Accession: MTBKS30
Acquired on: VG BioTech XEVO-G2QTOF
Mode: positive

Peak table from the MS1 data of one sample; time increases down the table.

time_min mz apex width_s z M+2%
2.36 96.960 1.2e2 4 - -
2.36 127.072 1.3e2 2 - -
2.36 359.083 1.2e2 3 - -
2.37 147.033 1.7e2 2 - -
2.37 384.115 1.3e2 2 - -
2.37 113.960 1.2e2 2 - -
2.37 153.089 1.6e2 2 - -
2.37 112.017 1.4e2 6 - -
2.37 182.085 1.2e2 2 - -
2.38 169.980 1.7e2 2 - -
2.38 139.034 1.5e2 2 - -
2.38 148.061 1.4e2 2 - -
2.38 182.958 1.2e2 5 - -
2.39 221.119 4.1e2 1 - -
2.39 199.990 1.7e2 6 - -
2.39 139.000 1.3e2 6 - -
2.39 371.095 2.4e2 2 - -
2.39 175.062 2.3e2 4 - -
2.39 279.132 2.2e2 2 - -
2.40 203.108 1.9e2 5 - -
2.40 411.063 1.7e2 3 - -
2.40 131.069 1.2e2 4 - -
2.40 153.055 2.7e2 3 - -
2.40 217.097 1.2e2 2 - -
2.41 158.080 2.9e2 6 - -
2.41 371.100 2.4e2 3 - -
2.41 113.059 1.3e2 5 - -
2.41 258.072 2.9e2 4 - -
2.41 147.027 1.4e2 10 - -
2.41 442.196 1.2e2 3 - -
2.42 184.097 3.3e2 3 - -
2.42 467.048 2.1e2 4 - -
2.42 426.029 2.0e2 3 - -
2.42 299.138 1.7e2 3 - -
2.43 186.952 2.0e2 3 - -
2.43 113.964 1.3e2 6 - -
2.44 157.050 3.2e2 4 - -
2.45 253.143 4.1e2 4 - -
2.45 193.072 2.7e2 6 - -
2.45 143.037 2.5e2 3 - -
